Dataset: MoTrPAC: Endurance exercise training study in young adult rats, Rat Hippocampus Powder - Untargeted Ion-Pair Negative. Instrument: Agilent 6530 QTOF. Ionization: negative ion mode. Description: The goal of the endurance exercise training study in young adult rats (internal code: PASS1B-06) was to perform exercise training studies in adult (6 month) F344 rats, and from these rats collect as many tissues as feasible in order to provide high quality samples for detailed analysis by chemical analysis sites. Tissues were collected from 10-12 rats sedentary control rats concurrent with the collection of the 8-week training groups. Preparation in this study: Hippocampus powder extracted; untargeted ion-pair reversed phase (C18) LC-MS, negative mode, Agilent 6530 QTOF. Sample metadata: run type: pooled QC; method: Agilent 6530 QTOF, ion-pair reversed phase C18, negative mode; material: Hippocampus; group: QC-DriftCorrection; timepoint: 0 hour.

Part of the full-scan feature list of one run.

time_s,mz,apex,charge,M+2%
992,354.227,2.7e3,1,-
992,433.255,2.2e3,-,-
992,1040.215,1.4e3,-,-
992,1136.503,1.1e3,2,-
992,1124.209,1.1e3,-,-
993,351.251,4.4e3,1,-
993,1157.991,1.8e3,2,-
994,496.310,1.0e3,-,-
995,464.316,4.7e3,-,-
995,748.484,1.6e3,1,-
995,847.557,1.0e3,-,-
996,459.330,1.6e3,-,-
996,634.271,1.6e3,-,-
996,527.310,1.6e3,-,-
996,760.001,1.3e3,-,-
996,570.332,1.1e3,-,-
996,546.314,1.1e3,-,-
997,685.488,1.3e3,-,-
997,686.920,1.1e3,-,-
998,598.970,2.6e3,-,-
998,571.371,1.9e3,1,-
998,392.975,1.4e3,-,-
998,915.531,1.3e3,-,-
998,568.397,1.3e3,-,-
998,935.527,1.2e3,-,-
999,295.263,2.7e3,-,-
999,907.529,2.1e3,1,-
999,904.552,1.6e3,1,50
999,835.511,1.6e3,-,-
999,572.314,1.5e3,-,-
999,848.558,1.1e3,-,-
1000,398.925,1.1e3,-,-
1001,472.004,4.4e3,-,-
1001,601.942,1.9e3,-,-
1002,888.561,1.4e3,-,-
1002,836.513,1.1e3,1,-
1003,638.984,1.8e3,-,-
1003,935.534,1.7e3,-,-
1003,932.581,1.3e3,-,-
1003,828.504,1.2e3,-,-
1003,588.408,1.0e3,-,-
1004,480.927,1.2e3,-,-
1004,774.494,1.1e3,-,-
1005,513.992,2.7e3,-,-
1005,307.998,1.5e3,-,-
1005,683.947,1.4e3,-,-
1005,590.394,1.2e3,-,-
1005,899.535,1.1e3,1,-
1006,551.032,3.0e3,-,-
1006,891.536,2.2e3,1,-
1006,763.542,2.2e3,-,-
1006,615.360,1.8e3,-,-
1006,636.010,1.7e3,-,-
1006,933.542,1.6e3,-,-
1006,844.586,1.3e3,-,-
1006,792.589,1.2e3,-,-
1006,652.410,1.1e3,-,-
1006,495.139,1.0e3,-,-
1007,415.323,1.3e3,-,-
1008,636.336,1.9e3,1,-
1008,806.290,1.0e3,-,-
1009,614.355,3.7e3,-,-
1010,458.331,2.4e3,-,-
1010,848.518,1.2e3,-,-
1010,821.560,1.1e3,-,-
1011,1083.025,2.0e3,2,-
1011,1094.018,1.6e3,2,-
1011,884.598,1.3e3,-,-
1011,757.027,1.1e3,-,-
1012,820.551,1.2e3,-,-
1012,880.636,1.0e3,-,-
1013,762.975,1.3e3,-,-
1013,866.517,1.1e3,-,-
1014,1054.230,2.5e3,1,-
1014,640.372,1.3e3,-,-
1014,399.324,1.3e3,-,-
1014,577.374,1.3e3,1,-
1014,491.325,1.2e3,-,-
1014,484.277,1.2e3,-,-
1015,556.981,2.5e3,-,-
1015,613.384,2.0e3,-,-
1015,847.519,1.7e3,-,-
1015,931.538,1.6e3,-,-
1015,1060.504,1.5e3,2,-
1015,847.558,1.4e3,-,-
1015,729.645,1.4e3,-,-
1015,915.532,1.3e3,-,-
1015,917.547,1.2e3,-,-
1016,833.500,1.7e3,-,-
1016,859.512,1.5e3,1,-
1016,830.521,1.4e3,1,-
1016,904.470,1.4e3,-,-
1017,1018.013,3.6e3,2,-
1017,903.966,2.6e3,-,-
1017,547.397,2.4e3,1,-
1017,610.409,1.5e3,-,-
1017,932.514,1.1e3,-,-
1018,932.527,1.2e3,-,-
1019,835.517,2.4e3,-,-
1019,832.535,1.4e3,-,-
1020,359.296,3.6e3,1,-
1020,533.251,2.4e3,-,-
1020,636.423,1.9e3,-,-
1020,635.411,1.8e3,-,-
1020,561.486,1.4e3,1,-
1020,463.288,1.4e3,-,-
1020,444.271,1.1e3,-,-
1020,760.480,1.0e3,-,-
1021,611.277,3.7e3,-,-
1021,620.200,2.4e3,1,-
1021,889.523,1.7e3,-,-
1021,705.177,1.7e3,-,-
1021,537.428,1.4e3,-,-
1021,665.546,1.3e3,-,-
1022,614.251,4.7e3,1,-
1022,617.226,4.3e3,1,-
1022,465.176,3.4e3,1,44
1022,985.831,3.1e3,1,35
1022,838.506,2.2e3,-,-
1022,696.254,2.1e3,-,-
1022,886.554,1.9e3,1,-
1022,639.399,1.7e3,1,-
1022,351.252,1.5e3,-,-
1022,693.281,1.4e3,1,-
1022,983.821,1.2e3,1,-
1022,790.156,1.1e3,-,-
1022,623.175,1.1e3,-,-
1023,753.523,4.6e3,1,-
1023,977.774,2.8e3,1,-
1023,538.198,2.8e3,1,-
1023,699.229,2.3e3,1,-
1023,841.477,2.0e3,-,-
1023,980.749,1.7e3,-,-
1023,715.573,1.2e3,-,-
1024,1069.599,3.1e3,2,-
1024,1029.874,3.0e3,1,-
1024,623.572,1.3e3,-,-
1024,890.525,1.3e3,-,-
1024,612.279,1.2e3,-,-
1024,352.247,1.0e3,-,-
1025,947.972,3.1e3,2,-
1025,759.475,2.0e3,-,-
1025,702.203,1.5e3,-,-
1025,539.503,1.5e3,-,-
1025,927.463,1.2e3,2,-
1025,1112.591,1.1e3,-,-
1026,958.967,4.1e3,2,-
1026,937.477,2.7e3,2,-
1026,957.474,2.5e3,2,-
1026,572.315,1.6e3,-,-
1026,826.513,1.3e3,-,-
1026,817.578,1.1e3,-,-
1027,564.345,4.6e3,1,-
1027,847.518,1.7e3,-,-
1027,697.535,1.7e3,-,-
1027,605.408,1.3e3,-,-
1028,593.551,3.5e3,1,-
1028,479.235,1.6e3,-,-
1028,957.613,1.6e3,1,-
1028,782.543,1.3e3,1,-
1028,555.292,1.0e3,-,-
1029,790.587,3.1e3,-,-
1029,1115.019,2.1e3,2,-
1029,810.495,1.7e3,1,-
1029,641.549,1.3e3,-,-
1029,808.475,1.2e3,1,-
1029,844.586,1.1e3,-,-
1030,1105.039,3.3e3,2,-
1030,476.261,3.0e3,1,-
1030,1180.002,2.2e3,2,-
1030,473.286,2.2e3,1,-
1032,1137.513,4.0e3,2,-
1032,928.558,1.3e3,-,-
1032,1157.513,1.2e3,2,-
1032,383.317,1.1e3,-,-
1033,409.312,4.0e3,1,-
1033,463.289,1.4e3,-,-
1033,1066.037,1.4e3,-,-
1033,666.472,1.3e3,-,-
1033,1077.030,1.1e3,-,-
1033,913.521,1.0e3,-,-
1033,704.570,1.0e3,1,-
1034,561.359,1.3e3,-,-
1034,519.941,1.1e3,-,-
1034,880.627,1.1e3,-,-
1034,852.545,1.1e3,-,-
1035,1106.531,1.0e3,-,-
1037,812.510,1.4e3,-,-
1037,783.566,1.2e3,-,-
1038,472.346,4.8e3,1,-
1038,863.489,4.2e3,1,-
1038,1076.534,2.7e3,-,-
1038,557.323,1.6e3,-,-
1038,1098.045,1.2e3,-,-
1040,392.976,1.7e3,-,-
1040,880.640,1.1e3,-,-
1041,1077.038,1.8e3,-,-
1042,516.967,2.4e3,-,-
1042,817.581,1.6e3,-,-
1042,297.280,1.3e3,-,-
